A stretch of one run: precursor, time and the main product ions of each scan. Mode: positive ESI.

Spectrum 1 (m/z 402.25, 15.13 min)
349.1163	100
331.1813	80
313.1514	29
303.0191	21
384.2191	17
285.1188	17
366.9593	15
267.1025	14
295.1539	9
325.1183	8
374.4182	7
173.1237	6
184.9319	5
248.9407	4
342.2087	3
245.2946	3
157.1573	3
181.1336	3
323.3271	3
385.2693	3
239.0166	2
283.3101	2
197.2174	2
349.6807	2

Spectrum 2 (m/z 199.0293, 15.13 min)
97.0191	100
157.9943	95
82.9578	77
181.0315	47
106.8697	43
92.9831	43
121.0399	43
80.9213	38
110.9644	36
157.0090	35
99.9343	34
95.0084	28
113.9707	25
142.9812	24
128.1494	18
78.9113	17
171.0502	17
95.9841	16
86.0129	16
162.9703	15
83.9126	14
128.9585	11
109.0119	11
85.0238	11
180.1614	11
125.0251	11
178.0988	10
71.9823	10
70.9061	9
135.0761	8
108.1076	8
131.0598	8
98.0276	7
145.0649	6
91.0717	6
123.0452	6

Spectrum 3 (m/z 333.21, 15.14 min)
315.1872	100
297.0652	24
287.1262	14
279.1618	12
201.0744	7
301.2533	7
217.1266	6
185.0825	6
289.2802	6
203.1470	5
297.7659	5
153.0561	5
261.2092	4
251.2701	4
223.1220	4
211.0728	4
167.0096	4
139.1782	4
245.1177	3
255.1498	3
233.0012	3
163.1611	3
205.1475	3
237.1943	3
169.1948	2
247.1233	2
269.2566	2
121.9258	2
175.1611	2
209.0606	2
159.1129	2
177.0832	2
114.9668	2
235.0993	2

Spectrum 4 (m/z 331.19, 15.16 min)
313.1423	100
295.0776	22
277.2323	14
285.0723	11
267.2224	7
303.3239	6
271.2784	5
186.9097	5
229.1296	5
249.2843	4
199.1535	4
201.1978	3
275.2295	3
251.1443	3
174.9504	3
299.3148	3
217.0583	3
203.0302	3
209.1935	3
225.2784	2
259.0595	2
239.1601	2
247.1455	2
283.1598	2
257.1025	2
185.1785	2

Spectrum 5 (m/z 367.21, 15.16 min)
349.0747	100
331.2659	66
313.1180	53
295.2035	31
232.8872	21
320.9930	21
253.1987	11
165.1086	9
317.1632	9
201.1749	9
351.2549	8
257.1429	8
250.9695	8
326.1608	7
199.1728	6
229.2905	6
330.6705	6
211.9520	6
335.0997	6
249.1813	6
231.0780	6
328.9805	5
160.9276	5
169.1080	4
325.2852	4
348.0726	4
235.0331	4
286.8684	4
292.8175	4
106.9747	4
183.1602	3
357.4332	3
121.0581	3
343.1220	3
334.2040	3
119.9258	3

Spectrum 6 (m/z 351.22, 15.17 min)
333.0774	100
297.1569	15
315.2811	15
291.2195	12
301.2790	11
304.8614	9
230.9693	9
288.2047	9
319.0539	8
167.1185	7
193.1233	7
288.7545	5
286.9271	5
212.9718	5
333.9658	4
207.1317	4
153.8872	4
128.8812	4
203.0833	3
342.0803	3
150.8211	3
261.1974	3
323.4035	3
235.1166	3
306.2525	3
301.9583	3
271.3365	2
273.8961	2
281.2404	2
316.1973	2
268.2068	2

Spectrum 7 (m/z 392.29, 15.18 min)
148.9530	100
149.9360	55
167.0318	21
374.2012	21
279.9433	20
279.0566	19
167.9768	13
357.1822	3
284.1173	2
315.3683	2
339.2099	2
375.1743	2

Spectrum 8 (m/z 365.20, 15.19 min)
347.1144	100
329.0978	61
249.1269	35
311.2046	22
231.1784	20
217.1613	17
161.0015	14
265.2021	12
207.0264	11
293.0023	10
338.1041	9
346.0901	9
185.1750	9
155.0594	9
195.1483	9
209.0892	8
253.1689	8
273.1403	8
133.1501	8
193.1148	8
306.9566	8
285.1084	7
319.9080	7
212.9546	7
199.0440	7
319.1983	7
185.9286	6
119.0322	6
175.1092	6
159.1372	6
323.8365	6
177.0692	5
310.2796	5
247.2741	5
128.9676	5
215.2684	5

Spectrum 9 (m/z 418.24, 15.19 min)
365.1407	100
400.0645	88
347.2480	56
400.9465	46
399.3885	24
272.0398	17
341.0840	17
355.2269	15
349.1155	14
346.7212	14
359.3334	12
382.3353	12
279.0846	12
219.1125	11
361.3535	11
387.0605	11
229.1996	10
249.2470	9
337.1885	9
231.1340	9
330.2196	9
270.0266	8
292.8163	8
356.0378	7
348.2563	7
373.1189	7
329.0932	7
194.9242	6
358.2332	6
289.0846	5
311.3629	5
217.1972	5
358.7849	5
294.2131	4
177.1139	4
201.1092	3

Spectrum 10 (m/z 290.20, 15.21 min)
245.0929	100
272.1781	21
262.9183	11
230.2819	9
248.2178	6
216.1173	6
254.0976	5
273.2100	5
248.8788	5
247.0924	4
233.0760	4
271.1578	4
191.0090	4
201.1741	3
218.1775	2
214.9226	2
213.9530	2

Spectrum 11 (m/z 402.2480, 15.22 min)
367.0868	100
385.1411	91
385.9259	72
359.9776	30
371.3611	27
387.1860	25
325.2478	23
197.1565	22
350.2862	21
375.3661	20
357.0638	17
367.6909	15
345.1099	14
286.2359	13
315.1418	13
314.2111	13
358.8067	12
332.2712	11
277.2675	11
368.1995	11
258.1555	11
252.9036	10
251.2381	8
289.2454	7
233.9529	7
271.3219	7
222.1991	7
329.1136	6
211.0049	6
260.0108	6
342.1280	5
364.7529	5
296.3278	5
231.1982	5
267.2749	3
308.8897	3

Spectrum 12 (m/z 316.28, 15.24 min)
298.1793	100
281.1233	58
263.2264	13
245.2352	4
268.1345	4
209.1204	2

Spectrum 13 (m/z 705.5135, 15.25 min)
687.1633	100
470.3268	34
534.0950	34
633.4240	34
543.5596	20
672.8970	12
315.3429	9
686.6176	9
631.7380	9
598.9526	9
647.5710	8
576.3677	5
456.7761	5
505.3333	2

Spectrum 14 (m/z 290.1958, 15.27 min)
246.0202	100
273.1440	91
245.1048	71
231.0532	58
167.0610	47
179.2174	26
255.0349	17
227.0707	16
259.0289	8
206.9505	7
125.0920	7
183.1982	7
163.1299	7
121.9368	7
233.2384	6
235.0802	6
145.0493	6
232.1484	6
177.1124	6
275.0525	6
266.8076	5
180.9455	4
217.0803	4
205.0305	4
214.1555	3
276.2775	3
185.0665	3
123.1130	3
190.8755	3
151.1329	3
160.9674	2

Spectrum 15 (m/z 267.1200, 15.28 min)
250.2706	100
227.0018	44
232.2565	20
165.9735	15
222.1850	14
168.1652	12
226.0796	11
133.1484	8
134.0786	8
212.0045	7
158.0416	7
169.2021	7
232.9957	6
80.9645	5
214.2039	5
218.1076	5
228.1132	4
208.0585	4
96.9783	4
126.1428	3
194.1667	2

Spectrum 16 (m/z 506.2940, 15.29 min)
488.0718	100
379.2062	67
460.1978	66
432.1864	38
464.9738	36
245.1131	31
356.1196	30
164.0789	29
412.7803	25
461.1491	23
462.1986	20
225.1340	19
444.3617	18
281.2904	15
215.0353	11
284.9514	8
469.3333	6
352.1667	3

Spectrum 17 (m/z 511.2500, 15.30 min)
268.0881	100
267.1171	86
269.0322	79
495.1024	21
467.0227	9
435.0771	5
450.2016	4
377.2442	4
365.1269	3
468.0024	3
477.3348	3
469.2858	2
292.3664	2

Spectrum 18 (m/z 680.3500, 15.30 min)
483.1336	100
662.7419	77
321.1902	75
662.2120	24
636.1566	21
644.9836	18
617.1707	17
652.3796	12
500.5147	11
399.2386	9
663.4106	9
539.0685	8
389.3310	8
436.1037	6
603.3681	6
627.2947	6
339.3731	5
323.3755	5
309.2149	4
303.3032	4
456.1299	3

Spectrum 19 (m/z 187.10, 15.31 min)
110.9208	100
128.8886	40
168.9853	23
100.9049	15
145.8377	8
82.9614	4
123.0334	3
84.8933	3
124.8528	3
145.0642	2
96.8565	2

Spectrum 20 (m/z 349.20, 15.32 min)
331.1653	100
313.1581	65
295.1856	25
307.8137	10
302.9975	8
199.2308	8
277.2375	7
205.1870	6
254.9756	6
267.2239	5
233.0354	5
177.1846	5
239.1741	5
316.9706	5
196.9203	5
217.2441	4
251.2423	4
229.2652	4
147.0616	4
271.1360	4
203.0791	4
123.0078	4
288.2561	4
159.1670	4
171.0022	4
252.1788	4
261.1627	4
221.1004	3
288.9293	3
173.1026	3
213.0046	3
305.2138	3
241.2859	2
219.0975	2
131.1272	2
318.2440	2

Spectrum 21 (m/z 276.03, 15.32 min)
234.8582	100
245.1446	63
216.0298	31
259.0072	29
257.1827	27
246.9746	26
229.1590	14
215.2028	14
165.8161	11
231.0033	10
135.9240	9
257.7134	8
83.9928	7
194.0235	7
198.1713	6
258.2839	6
270.0768	6
217.2426	6
248.1567	6
137.0797	4
260.0415	4
175.2022	3
163.1966	3
252.7945	3
241.9501	3
147.8596	3
230.1909	2
240.1347	2
154.9552	2

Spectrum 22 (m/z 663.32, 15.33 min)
645.1579	100
582.6337	38
591.9679	27
539.2200	26
612.3505	24
288.1194	19
536.2007	16
456.1997	15
527.2363	15
630.7808	14
279.2090	14
341.1967	13
261.1979	13
447.3394	12
534.3629	10
317.3680	7
574.8694	6
363.0833	3

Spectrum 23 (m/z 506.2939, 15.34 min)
319.0436	100
489.2718	79
279.0679	43
462.9757	41
408.8197	36
475.2158	26
283.0045	25
247.1463	20
257.1406	17
430.8521	17
388.6504	16
328.8900	15
392.9230	14
241.2266	14
345.2831	10
267.0750	9
387.1952	8
424.9431	7
347.0442	6
361.0000	3
423.0833	3

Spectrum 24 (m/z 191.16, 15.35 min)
149.8773	100
114.9971	11
172.9619	10
58.8889	5
145.0575	4
167.9151	3

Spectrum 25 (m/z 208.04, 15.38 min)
136.0294	100
179.9874	49
166.8365	32
162.0623	24
191.1417	15
189.9306	10
164.1294	10
148.0960	7
149.0775	7
95.0211	4
90.0563	3
184.9735	2

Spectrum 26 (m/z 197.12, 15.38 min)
179.0733	100
135.0055	61
161.0186	16
154.9900	7
106.9381	4
151.0067	3
137.0088	3
133.1726	3
155.9050	2

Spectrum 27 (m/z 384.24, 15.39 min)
279.0682	100
366.2016	42
289.1363	21
367.2009	19
339.2731	16
348.0873	13
217.1259	13
331.0321	13
321.0829	12
278.3044	11
295.1147	11
199.1957	10
206.9650	9
220.9449	8
312.7661	8
351.1329	8
269.0770	7
338.6834	5
125.0049	4
290.3295	4
237.2083	3
161.1637	3
201.9171	3
276.9667	2
330.3452	2
343.0320	2

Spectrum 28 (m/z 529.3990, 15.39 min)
513.1159	100
461.2125	37
462.2720	25
459.2386	19
493.9565	7
460.5052	4
331.2450	4
512.3981	4
397.1916	4
495.2285	4
451.1634	4
457.0974	3
379.0492	3
455.2111	2
207.0961	2
161.1661	2
437.7305	2
493.1664	2
362.2900	2
361.3455	2
182.8741	2

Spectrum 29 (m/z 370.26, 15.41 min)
317.1111	100
299.1132	51
352.8905	16
352.1449	15
307.2971	12
328.9193	7
325.3653	6
191.1943	6
361.1806	6
327.3949	6
327.9855	6
311.3893	3
351.2539	3
295.1923	3
281.0303	3
189.1450	3
150.1340	2
324.1256	2
263.9112	2
334.1353	2
253.0501	2

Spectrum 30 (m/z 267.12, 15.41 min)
249.0823	100
224.9954	18
231.1024	16
225.9067	13
211.1466	10
197.0193	10
99.0316	10
95.0562	9
239.1254	8
217.1064	7
185.1512	6
220.2374	6
192.9430	6
207.2261	5
154.8802	5
223.0968	4
137.0913	4
85.1175	4
224.2816	3
245.1433	3
133.1767	3
109.0957	3
169.1531	3
172.8629	2
104.9544	2
235.1189	2

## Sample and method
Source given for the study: sea water
MS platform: TSQ Vantage (Thermo Scientific)
Material: surface seawater
Setting: coastal bay, surface water
Method: reverse phase LC, TSQ Vantage SRM, ESI
Project: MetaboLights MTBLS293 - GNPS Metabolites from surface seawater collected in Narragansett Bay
